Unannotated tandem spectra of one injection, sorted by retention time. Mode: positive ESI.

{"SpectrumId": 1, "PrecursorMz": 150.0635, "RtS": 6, "masses": [105.0308, 150.0596, 132.0011, 126.0054, 84.9599], "heights": [999, 793, 310, 276, 218]}

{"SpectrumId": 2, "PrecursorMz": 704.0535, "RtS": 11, "masses": [644.0139, 645.0023, 407.0564, 391.0927, 472.5226, 646.0270, 337.0969, 644.4758, 409.0566, 504.8956, 640.9087, 519.2875, 635.7422, 604.9588, 648.9033, 335.2790, 417.0872, 623.9014], "heights": [999, 369, 102, 92, 71, 71, 69, 64, 58, 58, 58, 56, 53, 51, 51, 48, 46, 46]}

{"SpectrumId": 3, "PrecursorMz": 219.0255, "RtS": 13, "masses": [219.0270, 200.0428, 191.0382, 209.0524, 145.0103, 183.0051, 161.0248, 171.0032, 202.0790, 155.0179, 206.0711, 154.0258, 208.0761, 105.0311, 170.0554, 135.0271, 137.9911, 201.0462], "heights": [999, 722, 233, 171, 130, 122, 118, 118, 115, 110, 105, 95, 95, 93, 91, 88, 86, 86]}

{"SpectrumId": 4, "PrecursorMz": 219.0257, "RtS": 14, "masses": [219.0264, 200.0449, 191.0441, 209.0501, 200.1048, 200.1317, 190.0481, 159.0090, 181.0446, 150.0760, 145.0469, 202.0719, 130.0828, 175.0057, 209.1112, 148.0542, 110.0429, 182.0391], "heights": [999, 454, 303, 291, 185, 173, 166, 136, 136, 127, 118, 115, 106, 106, 106, 103, 97, 97]}

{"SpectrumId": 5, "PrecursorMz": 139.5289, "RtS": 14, "masses": [123.0515, 110.0116, 118.9986, 119.0315, 137.0282, 123.0230, 100.0182, 121.0395, 110.0646], "heights": [999, 462, 211, 183, 171, 126, 103, 97, 91]}

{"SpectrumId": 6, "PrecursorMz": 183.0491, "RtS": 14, "masses": [159.9670, 151.0824, 96.0403, 112.0874, 111.0337, 141.0354, 147.0209, 143.0161, 165.1046, 139.0870, 166.0491, 140.0690, 171.0095, 174.1003, 87.0389, 88.0418, 95.0643, 99.9467], "heights": [999, 799, 622, 511, 488, 444, 355, 344, 311, 300, 300, 289, 289, 289, 278, 278, 278, 266]}

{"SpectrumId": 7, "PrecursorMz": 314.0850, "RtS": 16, "masses": [149.0580, 314.0866, 296.0717, 150.0604, 134.0507, 236.0839, 105.0290, 299.1311, 164.0611, 297.0801, 133.0480, 177.0374, 234.0563, 178.0425, 186.0936, 149.0252, 182.9789, 156.1040], "heights": [999, 779, 174, 130, 67, 53, 49, 49, 47, 47, 45, 45, 45, 44, 42, 41, 41, 37]}

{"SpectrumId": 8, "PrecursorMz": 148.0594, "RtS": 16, "masses": [148.0575, 130.0468, 102.0524, 105.0288, 84.0415, 106.0239, 84.0250, 88.0335, 131.0521, 102.0808], "heights": [999, 808, 296, 240, 211, 72, 67, 62, 51, 41]}

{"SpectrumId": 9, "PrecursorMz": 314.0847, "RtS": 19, "masses": [314.0851, 149.0578, 296.0741, 224.0529, 278.0731, 297.0690, 152.0304, 150.0617, 129.0529, 105.0285, 301.0853, 251.0231, 295.0942, 216.0631, 206.0796, 147.1021, 152.9813, 250.0536], "heights": [999, 369, 228, 41, 26, 25, 21, 21, 19, 19, 19, 16, 16, 16, 15, 14, 14, 14]}

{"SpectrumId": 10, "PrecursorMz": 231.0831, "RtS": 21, "masses": [231.0824, 207.0109, 185.0975, 213.1592, 144.0743, 148.9886, 184.1049, 141.0091, 164.1007, 136.0758, 182.0867, 186.1271, 198.0912, 212.0423, 100.0718, 125.0615, 173.0919, 202.0083], "heights": [999, 104, 99, 69, 68, 64, 62, 59, 55, 50, 50, 50, 50, 50, 47, 45, 45, 45]}

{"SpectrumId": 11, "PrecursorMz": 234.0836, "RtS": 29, "masses": [207.0531, 234.0822, 211.9328, 232.0516, 140.0311, 193.9401, 100.0477, 105.0299, 104.9366, 113.0696, 130.0817, 141.0461, 101.0500, 190.0778, 197.0124, 194.9330, 210.9498, 136.0698], "heights": [999, 923, 746, 696, 417, 341, 329, 316, 291, 291, 278, 266, 253, 253, 253, 240, 228, 215]}

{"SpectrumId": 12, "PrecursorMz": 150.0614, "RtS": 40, "masses": [105.0303, 150.0605, 123.0377, 122.0433, 139.0504], "heights": [999, 921, 646, 510, 451]}

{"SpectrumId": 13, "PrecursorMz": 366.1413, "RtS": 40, "masses": [366.1422, 266.9200, 204.0271, 233.1591, 328.0540, 329.0924, 221.8549, 258.7207, 347.0367, 302.1124, 256.9781, 181.0963, 131.0449, 364.1979], "heights": [999, 229, 176, 176, 153, 141, 135, 135, 135, 118, 112, 106, 100, 94]}

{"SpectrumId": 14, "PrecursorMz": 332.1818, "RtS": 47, "masses": [149.0555, 105.0213, 321.0826, 157.1181, 247.0642, 216.0945, 316.1576, 140.0709, 165.9039, 233.0111, 288.0699, 314.8786, 302.0387], "heights": [999, 77, 67, 62, 55, 52, 52, 45, 45, 45, 42, 42, 40]}

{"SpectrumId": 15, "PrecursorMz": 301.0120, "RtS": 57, "masses": [221.0594, 223.0556, 186.0902, 223.0319, 222.0620, 190.0116, 238.0695, 253.0874, 187.0922, 196.0177, 197.0469, 247.1365, 182.9777, 227.0311, 299.1418, 192.9703, 255.0504, 284.1241], "heights": [999, 150, 130, 117, 105, 80, 80, 75, 72, 72, 67, 67, 61, 58, 58, 55, 53, 53]}

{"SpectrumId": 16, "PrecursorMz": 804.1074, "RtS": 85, "masses": [183.0977, 644.0250, 704.2234, 600.9020, 691.0691, 656.8019, 184.1042, 683.5356, 523.6353, 633.3402, 411.8798, 612.9965, 184.0881, 185.1227, 257.0555, 374.9318, 510.9312, 337.0995], "heights": [999, 172, 108, 89, 83, 80, 77, 77, 75, 75, 72, 72, 66, 64, 64, 64, 64, 61]}

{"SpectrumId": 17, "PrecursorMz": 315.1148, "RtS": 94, "masses": [149.0567, 150.0610, 105.0322, 282.0727, 170.9571, 177.9857, 133.0820, 106.0222, 240.1353, 285.1081, 295.1396, 298.9025, 276.9329, 289.9205], "heights": [999, 180, 125, 33, 32, 32, 30, 29, 28, 28, 26, 26, 25, 22]}

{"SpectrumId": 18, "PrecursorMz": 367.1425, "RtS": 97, "masses": [365.1363, 298.8814, 160.0524, 180.0833, 236.0378, 167.0663, 367.1439, 157.0743, 333.1962, 188.9586, 282.9627, 237.0126, 317.2137, 349.0974, 363.2387], "heights": [999, 86, 70, 68, 65, 63, 60, 57, 57, 55, 55, 44, 44, 44, 42]}

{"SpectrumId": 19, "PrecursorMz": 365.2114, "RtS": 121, "masses": [185.1624, 129.0971, 356.2031, 186.1704, 213.1562, 315.6981, 302.7052, 307.1684, 167.0882, 286.0788, 222.1015, 327.0215, 307.0877, 259.1353, 296.9796, 321.1172, 363.1463, 134.0785], "heights": [999, 537, 455, 319, 306, 265, 258, 251, 231, 217, 204, 204, 197, 190, 183, 183, 183, 177]}

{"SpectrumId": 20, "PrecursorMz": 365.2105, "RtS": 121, "masses": [185.1629, 213.1551, 365.2075, 186.1686, 356.2223, 84.0781, 261.0329, 147.1138, 352.1253, 253.0346, 289.0085, 324.9799, 347.1021, 157.0929, 247.0532, 356.7280, 300.2013, 333.1848], "heights": [999, 957, 744, 468, 344, 289, 276, 262, 248, 241, 241, 241, 227, 220, 220, 220, 214, 214]}

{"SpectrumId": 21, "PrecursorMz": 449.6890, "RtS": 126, "masses": [230.1131, 209.1022, 231.1125, 213.0857, 210.1011, 308.1632, 448.1818, 298.1481, 374.6541, 423.2021, 187.1073, 350.1976, 98.0196, 316.7491, 326.1258, 406.0236, 223.1471, 174.0974], "heights": [999, 272, 269, 173, 133, 107, 99, 97, 92, 86, 84, 84, 78, 78, 73, 73, 71, 68]}

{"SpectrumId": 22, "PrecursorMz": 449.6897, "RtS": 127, "masses": [230.1132, 213.0899, 449.6868, 209.1041, 104.0487, 448.1730, 417.6911, 352.1477, 447.1317, 447.2628, 166.0621, 308.1698, 384.1607, 231.1129, 225.1168, 254.0277, 267.0521, 298.0448], "heights": [999, 122, 110, 94, 88, 76, 74, 67, 67, 67, 65, 64, 58, 55, 52, 52, 52, 52]}

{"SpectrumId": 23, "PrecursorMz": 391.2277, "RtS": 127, "masses": [185.1623, 86.0922, 147.1107, 391.2322, 129.0972, 157.0940, 157.1669, 388.7259, 84.0751, 213.1559, 315.1740, 141.0951, 158.0956, 173.1286, 216.1015, 284.1097, 360.2293, 371.1582], "heights": [999, 732, 408, 399, 346, 239, 214, 192, 189, 179, 176, 151, 151, 148, 148, 148, 141, 141]}

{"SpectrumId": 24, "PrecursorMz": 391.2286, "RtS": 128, "masses": [185.1633, 391.2282, 213.1602, 86.0936, 201.1252, 185.0912, 157.0920, 147.1080, 388.2244, 385.2333, 130.0855, 173.1339, 129.0981, 345.1929, 185.1360, 349.6978, 169.0929, 385.9141], "heights": [999, 569, 325, 246, 176, 170, 140, 137, 120, 114, 91, 87, 86, 78, 77, 67, 66, 62]}

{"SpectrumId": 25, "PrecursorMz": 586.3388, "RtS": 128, "masses": [586.3364, 481.2594, 436.7385, 213.1599, 437.7459, 480.7661, 458.6937, 337.0896, 477.5381, 237.0762, 284.0865, 215.1092, 472.2611, 480.2655, 569.2557, 584.5809, 524.9938, 437.2458], "heights": [999, 128, 117, 111, 111, 88, 82, 80, 75, 71, 71, 69, 67, 67, 67, 65, 61, 59]}

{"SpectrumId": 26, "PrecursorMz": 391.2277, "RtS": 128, "masses": [185.1665, 391.2291, 213.1573, 147.1124, 86.0934, 157.0950, 313.1486, 129.1008, 385.2278, 173.1281, 141.0958, 284.1250, 238.1158, 84.0761, 371.1487, 201.1218, 360.2310, 202.1461], "heights": [999, 709, 554, 454, 364, 306, 180, 177, 177, 171, 151, 151, 145, 139, 139, 132, 132, 122]}

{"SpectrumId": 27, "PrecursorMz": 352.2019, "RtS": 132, "masses": [161.0909, 116.0684, 173.1274, 352.1998, 201.1173, 189.0921, 213.1580, 327.6801, 171.0745, 187.1439, 346.1930, 143.0801, 270.1437, 346.8676, 185.1669, 303.1091, 142.0496, 336.1896], "heights": [999, 648, 401, 262, 247, 239, 239, 231, 220, 197, 193, 154, 154, 150, 147, 147, 143, 143]}

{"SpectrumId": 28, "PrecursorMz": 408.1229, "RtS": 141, "masses": [297.0566, 279.0451, 213.0651, 408.1258, 184.0407, 365.1093, 253.0619, 347.1099, 391.1014, 220.1252, 223.0766, 373.0853, 162.0400, 209.0696, 324.2172, 384.1695, 299.1184, 307.1413], "heights": [999, 230, 194, 188, 179, 171, 162, 128, 125, 120, 100, 100, 97, 97, 97, 97, 91, 91]}

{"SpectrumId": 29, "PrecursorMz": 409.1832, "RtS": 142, "masses": [409.1841, 407.1870, 229.0942, 245.0493, 317.2010, 336.8303, 209.1280, 299.0963, 284.1214, 347.0732, 305.1081, 318.1315, 323.0877, 357.1104, 197.1161, 217.0976, 349.0012, 284.1657], "heights": [999, 213, 56, 52, 46, 46, 43, 43, 42, 42, 40, 40, 39, 39, 37, 37, 37, 36]}

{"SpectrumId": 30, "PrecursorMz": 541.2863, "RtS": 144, "masses": [271.0317, 156.0066, 541.2840, 229.1974, 337.1034, 405.0350, 520.1304, 304.0916, 300.0832, 375.7430, 272.0325, 273.0272, 385.6737, 451.9195, 483.7777, 538.6016, 230.0498, 309.1346], "heights": [999, 305, 146, 100, 100, 97, 97, 90, 85, 85, 83, 80, 80, 80, 80, 80, 78, 78]}

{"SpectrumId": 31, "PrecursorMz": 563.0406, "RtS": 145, "masses": [293.0133, 294.0169, 295.0163, 480.1441, 311.0269, 560.1458, 536.4749, 479.6501, 293.0677, 135.0629, 349.1132, 556.6953, 277.1025, 404.1302, 419.6682, 555.2469, 271.0412, 169.0088], "heights": [999, 220, 128, 120, 108, 102, 95, 92, 85, 82, 77, 77, 74, 72, 69, 69, 67, 61]}

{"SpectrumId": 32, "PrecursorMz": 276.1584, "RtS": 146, "masses": [276.1593, 131.1264, 230.0561, 263.0681, 237.7856, 240.1085, 199.1583, 255.1414, 157.1076, 247.1326, 97.0725, 258.1579, 223.0782, 266.0850, 266.9258, 211.9796, 215.0763, 257.0855], "heights": [999, 142, 106, 106, 97, 97, 91, 91, 85, 85, 82, 79, 76, 70, 67, 64, 61, 58]}

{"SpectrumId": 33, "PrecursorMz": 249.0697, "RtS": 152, "masses": [249.0724, 204.0811, 207.0486, 171.0948, 160.0808, 224.0883, 196.9561, 192.0992, 146.0975, 205.0984, 216.0751, 215.0264, 187.0730, 241.0314], "heights": [999, 164, 143, 115, 109, 96, 81, 78, 74, 65, 62, 56, 53, 53]}

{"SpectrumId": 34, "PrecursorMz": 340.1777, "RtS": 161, "masses": [338.1082, 340.1800, 163.0749, 275.0864, 337.1069, 105.0463, 214.0994, 298.0869, 311.0493, 256.1043, 133.0591, 331.2304, 308.1111, 267.1548, 89.0613, 201.0267, 205.0280, 266.1512], "heights": [999, 763, 127, 86, 86, 74, 70, 65, 59, 57, 55, 55, 53, 49, 48, 46, 46, 44]}

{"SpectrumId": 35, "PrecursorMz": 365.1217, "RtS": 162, "masses": [363.1922, 222.1205, 270.0593, 336.1508, 252.0957, 277.0651, 149.0653, 317.0404, 221.0287, 247.0655, 124.0742, 215.0221, 162.0634, 234.1004, 347.0790, 152.0520, 163.0815, 251.1145], "heights": [999, 809, 809, 785, 761, 761, 713, 713, 690, 642, 618, 571, 547, 547, 547, 523, 523, 523]}

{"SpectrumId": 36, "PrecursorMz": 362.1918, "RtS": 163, "masses": [362.1920, 205.0447, 188.0966, 227.0992, 211.1296, 310.1050, 133.0810, 297.1459, 122.0567, 185.0801, 311.2163, 147.0350, 163.0382, 333.1440, 128.0688, 259.1219, 270.1053, 275.0577], "heights": [999, 41, 39, 37, 33, 33, 31, 31, 29, 29, 29, 28, 28, 28, 27, 27, 27, 27]}

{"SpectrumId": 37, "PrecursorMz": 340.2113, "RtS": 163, "masses": [338.1062, 133.0805, 89.0582, 163.0725, 181.0195, 80.0512, 305.0748, 311.0671, 315.0579, 155.0951, 95.0842, 105.0339, 273.0613, 146.0940, 225.0733, 294.1854, 292.1288, 145.1034], "heights": [999, 169, 150, 136, 88, 68, 64, 62, 62, 60, 56, 56, 56, 54, 54, 52, 50, 48]}

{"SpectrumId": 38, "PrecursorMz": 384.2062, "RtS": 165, "masses": [384.2058, 381.6869, 373.2126, 152.0906, 180.9852, 223.0704, 361.1991, 156.0815, 105.0297, 232.1233, 249.1115, 294.1402, 333.2109, 359.0800, 368.6750, 142.0845, 243.1470, 355.3497], "heights": [999, 43, 41, 38, 37, 37, 35, 34, 33, 33, 32, 32, 32, 32, 32, 31, 31, 31]}

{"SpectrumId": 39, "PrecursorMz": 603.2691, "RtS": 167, "masses": [415.1642, 416.1680, 245.0698, 263.0815, 227.0602, 417.1603, 433.1749], "heights": [999, 216, 113, 89, 55, 35, 34]}

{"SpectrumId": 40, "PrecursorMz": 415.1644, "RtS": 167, "masses": [415.1633, 245.0680, 263.0786, 227.0572, 245.1026, 209.0490, 406.6623, 294.1501, 353.2161, 264.0681, 234.0912, 162.0901, 355.1433, 394.1392, 247.0751, 180.0940, 228.1045, 359.2625], "heights": [999, 679, 534, 431, 65, 58, 47, 41, 41, 40, 38, 36, 36, 35, 33, 32, 32, 32]}

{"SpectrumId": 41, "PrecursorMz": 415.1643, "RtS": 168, "masses": [263.0784, 415.1617, 245.0738, 227.0605, 133.0808, 413.2113, 144.0766, 246.0719, 166.0833, 180.0963, 264.0871, 155.0997, 177.1085, 315.0611, 312.1581, 279.1888, 239.0876, 187.1418], "heights": [999, 898, 552, 333, 254, 222, 203, 184, 165, 152, 133, 120, 114, 114, 111, 105, 101, 95]}

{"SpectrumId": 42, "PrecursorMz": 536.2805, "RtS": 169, "masses": [536.2793, 251.1211, 414.1695, 279.1154, 206.0993, 217.0599, 104.0522, 280.1192, 425.1629, 447.2547, 319.0938, 415.1663, 180.0636, 180.1030, 475.1187, 392.2011, 492.3623, 301.9799], "heights": [999, 666, 520, 300, 250, 226, 205, 196, 128, 128, 122, 119, 113, 113, 113, 107, 107, 104]}

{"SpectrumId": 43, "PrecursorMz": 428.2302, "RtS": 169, "masses": [428.2334, 225.0934, 258.3168, 233.0873, 420.7157, 339.9942, 243.1694, 341.0227, 384.0554, 133.0833, 336.0941, 425.1943, 244.0901, 369.1975, 245.0146, 279.1242, 313.0309, 347.1448], "heights": [999, 62, 62, 57, 57, 53, 51, 51, 49, 48, 48, 48, 46, 46, 42, 42, 42, 42]}

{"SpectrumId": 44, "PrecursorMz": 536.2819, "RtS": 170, "masses": [414.1685, 180.1003, 536.2782, 279.1132, 415.1717, 181.1016, 337.1114, 261.1632, 470.7594, 534.1415, 217.0526, 428.9531, 250.0664, 104.0420, 195.0959, 252.1261, 475.1302, 233.1702], "heights": [999, 611, 379, 304, 248, 149, 146, 128, 128, 122, 119, 119, 116, 110, 110, 110, 107, 104]}

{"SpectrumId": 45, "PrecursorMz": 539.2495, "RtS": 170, "masses": [414.1628, 180.1006, 415.1670, 537.2946, 235.0731, 217.0632, 393.1263, 279.1134, 203.0467, 503.1532, 514.2119, 536.7854, 469.1374, 516.7723, 320.6526, 353.0701, 358.1599, 450.5294], "heights": [999, 371, 216, 149, 126, 117, 109, 96, 79, 79, 79, 79, 75, 73, 66, 66, 64, 62]}

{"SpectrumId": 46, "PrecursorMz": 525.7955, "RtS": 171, "masses": [181.0483, 185.0800, 205.1188, 343.1078, 303.1657, 325.0927, 516.7946, 525.7959, 182.0521, 199.0575, 159.0788, 524.2795, 458.2489, 523.2477, 467.2623, 490.2630, 523.2120, 155.0682], "heights": [999, 307, 235, 206, 198, 154, 147, 147, 145, 102, 89, 86, 82, 78, 74, 65, 61, 53]}

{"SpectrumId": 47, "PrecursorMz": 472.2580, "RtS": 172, "masses": [472.2566, 469.7574, 89.0525, 469.2495, 188.1010, 452.1837, 250.1211, 260.1522, 177.1131, 442.5347, 437.1161, 470.2642, 254.1349, 186.0829, 180.0911, 470.1756, 229.1418, 301.8712], "heights": [999, 91, 81, 76, 57, 54, 50, 49, 44, 44, 43, 43, 42, 40, 37, 37, 36, 36]}

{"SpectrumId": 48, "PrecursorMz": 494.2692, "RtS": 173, "masses": [494.2699, 313.0874, 491.2556, 277.1436, 489.5322, 492.1981, 492.2533, 447.0056, 492.2997, 300.0111, 372.0699, 166.0822, 133.0791, 207.1500, 437.9339, 453.1893, 492.7617, 452.1940], "heights": [999, 60, 53, 51, 51, 48, 42, 41, 38, 37, 37, 35, 34, 34, 34, 32, 32, 31]}

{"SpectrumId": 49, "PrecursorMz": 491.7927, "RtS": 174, "masses": [89.0556, 146.0936, 295.1211, 490.2499, 325.0566, 265.1028, 290.1682, 325.1437, 283.1540, 463.0731, 422.2722, 247.1216, 489.2306, 307.1592, 188.1014, 254.1266, 454.1350, 474.0886], "heights": [999, 548, 520, 520, 479, 452, 452, 438, 424, 424, 411, 397, 397, 383, 369, 369, 369, 369]}

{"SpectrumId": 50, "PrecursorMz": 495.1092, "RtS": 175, "masses": [303.0306, 459.1338, 285.0636, 267.0539, 305.0280, 285.0169, 160.9874, 493.1730, 311.0800, 301.0949, 230.0684, 495.1100, 283.0867, 287.0186, 268.0578, 179.0016, 249.0402, 133.0851], "heights": [999, 697, 634, 546, 340, 285, 194, 172, 171, 165, 154, 136, 125, 123, 116, 102, 99, 85]}

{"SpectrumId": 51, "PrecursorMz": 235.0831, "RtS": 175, "masses": [233.0779, 235.0835], "heights": [999, 711]}

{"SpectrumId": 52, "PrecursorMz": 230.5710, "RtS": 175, "masses": [105.0305, 178.9990, 160.9888, 197.0098, 207.0517, 215.0218, 145.0141, 225.0661, 149.0587, 163.0261, 150.0593, 180.0037, 106.0326, 181.0330, 198.0121, 227.0589, 145.1232, 166.0005], "heights": [999, 423, 362, 358, 325, 301, 263, 205, 172, 162, 136, 71, 57, 54, 36, 29, 27, 26]}

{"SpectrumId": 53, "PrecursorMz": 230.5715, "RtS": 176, "masses": [105.0299, 178.9997, 215.0209, 197.0098, 149.0580, 160.9886, 150.0606, 163.0267, 207.0549, 145.0151, 225.0661, 181.0369, 198.0129, 212.1054, 182.0406, 118.9994, 147.9721, 199.0094], "heights": [999, 428, 407, 321, 282, 265, 194, 171, 156, 93, 77, 55, 43, 33, 29, 27, 27, 25]}

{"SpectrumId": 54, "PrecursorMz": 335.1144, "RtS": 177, "masses": [230.0695, 231.0721], "heights": [999, 52]}

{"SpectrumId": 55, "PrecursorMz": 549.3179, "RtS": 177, "masses": [337.1050, 338.1086, 233.0782, 339.1105, 177.1112], "heights": [999, 174, 133, 50, 27]}

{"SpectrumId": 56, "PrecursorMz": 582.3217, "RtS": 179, "masses": [582.3242, 579.3221, 337.0965, 580.3537, 579.8355, 188.1087, 434.0911, 392.1077, 184.0441, 485.0605, 267.1694, 562.3491, 144.0752, 289.1132, 579.2433, 579.8036, 133.0847, 153.0901], "heights": [999, 91, 74, 61, 60, 49, 49, 48, 44, 42, 40, 40, 39, 38, 38, 38, 36, 36]}

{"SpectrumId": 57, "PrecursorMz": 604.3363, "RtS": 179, "masses": [604.3340, 188.0999, 432.9374, 89.0563, 337.1104, 517.2820, 213.1013, 538.7505, 125.0615, 601.8732, 289.0664, 333.1227, 144.0728, 255.1409, 365.1235, 390.1959, 255.0536, 302.1584], "heights": [999, 75, 71, 61, 58, 57, 50, 50, 48, 48, 46, 46, 45, 44, 44, 44, 42, 42]}

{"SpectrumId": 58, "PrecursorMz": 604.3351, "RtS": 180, "masses": [604.3325, 133.0843, 265.1653, 89.0560, 337.0977, 199.1218, 177.1129, 601.2444, 83.0426, 602.2985, 602.2388, 221.1360, 422.1699, 188.1009, 464.2060, 448.2082, 572.1794, 232.1383], "heights": [999, 163, 151, 137, 129, 127, 125, 125, 118, 106, 100, 88, 78, 76, 76, 72, 72, 69]}

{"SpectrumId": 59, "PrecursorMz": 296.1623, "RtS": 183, "masses": [296.1603, 124.0729, 125.0807, 126.0851, 287.1501, 250.1017, 265.1021, 247.1387, 94.0667, 232.0606, 143.0791, 285.0631, 236.1075, 265.1539, 290.0875, 186.0477, 148.0692, 223.1357], "heights": [999, 991, 840, 259, 186, 105, 102, 92, 89, 89, 86, 86, 83, 83, 83, 78, 75, 70]}

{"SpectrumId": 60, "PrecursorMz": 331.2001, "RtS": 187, "masses": [149.0554, 331.2043, 208.1303, 206.1180, 265.0811, 285.1772, 162.0608, 209.1393, 252.3108, 207.1214, 203.0766, 220.0487, 215.0946, 115.0730, 329.1949, 312.1832, 227.0923, 240.0725], "heights": [999, 650, 508, 422, 156, 149, 131, 128, 128, 124, 114, 114, 111, 107, 107, 100, 97, 97]}

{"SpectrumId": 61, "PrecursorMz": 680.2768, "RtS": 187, "masses": [331.2007, 365.1384, 337.1040, 206.1184, 329.1859, 208.1327, 322.1086, 278.1235, 232.1270, 207.1222, 246.1504, 322.1416, 555.2116, 332.2034, 366.1383, 338.1010, 209.1281, 313.1779], "heights": [999, 670, 388, 296, 293, 220, 213, 179, 141, 134, 130, 112, 110, 107, 94, 83, 78, 76]}

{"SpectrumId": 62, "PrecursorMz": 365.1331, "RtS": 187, "masses": [365.1351, 363.2117, 249.1124, 363.1742, 131.9772, 164.0771, 354.6808, 175.0571, 303.1563, 217.1210, 291.1025, 332.1947, 248.9370, 324.1051, 349.0740, 196.1101, 337.1742, 127.0743], "heights": [999, 70, 45, 42, 40, 36, 34, 31, 29, 28, 28, 28, 27, 27, 27, 25, 25, 24]}

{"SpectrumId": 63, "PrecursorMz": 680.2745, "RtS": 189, "masses": [331.2032, 365.1376, 322.1078, 332.2048, 278.1219, 680.2726, 555.1887, 447.1974, 208.1341, 206.1152, 337.1028, 329.1880, 448.2032, 279.1248, 207.1195, 246.1495, 366.1316, 244.1332], "heights": [999, 320, 278, 252, 245, 161, 143, 131, 125, 123, 108, 99, 98, 77, 68, 56, 53, 49]}

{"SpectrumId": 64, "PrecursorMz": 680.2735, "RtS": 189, "masses": [331.2029, 365.1377, 322.1099, 329.1880, 332.2043, 680.2678, 208.1323, 337.1029, 447.1943, 206.1153, 278.1194, 555.1933, 366.1508, 244.1316, 323.1085, 279.1261, 403.1983, 512.2120], "heights": [999, 649, 352, 264, 229, 216, 212, 208, 195, 167, 143, 116, 101, 98, 93, 82, 71, 67]}

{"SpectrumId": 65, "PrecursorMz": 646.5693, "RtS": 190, "masses": [337.1047, 644.0118, 645.0156, 600.5341, 377.0812, 328.1509, 172.0417, 473.8017, 577.2108, 257.0790, 643.2498, 609.3213, 517.7367, 246.1160, 303.1168, 358.1770, 429.2709, 467.2379], "heights": [999, 474, 120, 85, 76, 73, 70, 70, 70, 68, 68, 66, 64, 63, 63, 63, 63, 59]}

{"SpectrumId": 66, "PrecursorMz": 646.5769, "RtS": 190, "masses": [337.1028, 643.9999, 557.2523, 136.0736, 368.7180, 645.0117, 281.1755, 457.2071, 515.3112, 255.1225, 421.6705, 183.1228, 443.2035, 480.9650, 248.1603, 622.2864, 646.5802, 408.2568], "heights": [999, 408, 183, 151, 126, 123, 111, 106, 106, 103, 103, 100, 97, 97, 94, 94, 94, 91]}

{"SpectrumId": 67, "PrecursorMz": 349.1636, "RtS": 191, "masses": [349.1635, 213.0381, 287.0699, 315.0584, 248.0822, 288.9058, 347.1763, 334.1281, 296.1119, 249.1448, 304.9339, 328.0052, 171.1186, 211.1455, 312.2248, 105.0297, 329.0616, 331.2543], "heights": [999, 75, 72, 65, 63, 61, 61, 58, 56, 54, 54, 54, 47, 47, 47, 44, 44, 44]}

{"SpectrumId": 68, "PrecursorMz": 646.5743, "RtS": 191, "masses": [337.1033, 644.0117, 457.2134, 645.0134, 341.1910, 521.7448, 446.2653, 337.1986, 207.0606, 291.1586, 351.2129, 429.7597, 597.2690, 201.0847, 407.6807, 644.3309, 383.0659, 146.0937], "heights": [999, 751, 214, 207, 145, 145, 98, 93, 91, 91, 91, 91, 91, 89, 89, 89, 86, 84]}

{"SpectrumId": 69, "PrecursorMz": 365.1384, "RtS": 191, "masses": [365.1351, 363.1716, 358.9608, 363.2134, 182.0611, 320.0550, 183.0944, 183.1195, 304.1212, 350.1622, 165.1243, 198.0791, 274.8910, 88.0398, 205.8568, 290.1555, 307.1335, 338.9936], "heights": [999, 64, 62, 56, 37, 35, 33, 33, 33, 31, 30, 30, 27, 26, 26, 25, 25, 25]}

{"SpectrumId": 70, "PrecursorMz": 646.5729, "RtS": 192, "masses": [644.0100, 337.1033, 422.1960, 645.0197, 338.1072, 523.2402, 505.2704, 521.7329, 379.1840, 602.9146, 597.6276, 177.1115, 201.0856, 446.2796, 457.2138, 522.2341, 335.1292, 232.1271], "heights": [999, 739, 116, 110, 109, 103, 89, 89, 82, 82, 81, 77, 77, 74, 74, 74, 72, 65]}

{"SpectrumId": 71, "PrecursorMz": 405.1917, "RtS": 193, "masses": [405.1874, 302.1222, 187.1098, 290.6818, 272.9911, 278.0495, 369.2397, 139.0806, 228.1104, 245.0196, 180.9975, 283.1363, 370.2492, 396.1901, 128.1107, 177.0492, 229.0773, 283.0252], "heights": [999, 77, 70, 70, 66, 60, 60, 59, 55, 51, 49, 49, 49, 49, 47, 45, 45, 45]}

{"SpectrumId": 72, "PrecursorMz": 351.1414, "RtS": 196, "masses": [351.1414, 160.9815, 349.1948, 251.1290, 205.0715, 180.0993, 328.0015, 180.1190, 183.0495, 256.0287, 285.1943, 306.9642, 309.1364, 218.8616, 224.9258, 291.1754, 327.0504, 335.1129], "heights": [999, 293, 192, 171, 142, 125, 121, 113, 109, 109, 109, 109, 109, 100, 100, 100, 100, 92]}

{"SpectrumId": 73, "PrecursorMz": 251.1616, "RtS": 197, "masses": [251.1631, 99.0411, 187.1116, 192.8807, 109.0923, 150.0500, 191.1020], "heights": [999, 119, 87, 87, 75, 62, 53]}

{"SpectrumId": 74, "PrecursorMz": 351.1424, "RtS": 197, "masses": [349.1966, 303.1696, 325.6726, 152.0650, 150.1029, 236.1004, 252.1187, 160.9838, 167.0906, 183.0404, 131.0823, 180.0958, 105.0301, 314.2624, 120.0739, 187.0945, 271.0465, 181.1011], "heights": [999, 893, 808, 744, 659, 638, 638, 616, 616, 616, 574, 574, 489, 489, 468, 468, 468, 425]}

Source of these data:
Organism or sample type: Homo sapiens
Mass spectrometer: maXis
Run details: material: feces; clinical group: healthy
Data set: DrugMetabolism
Accession: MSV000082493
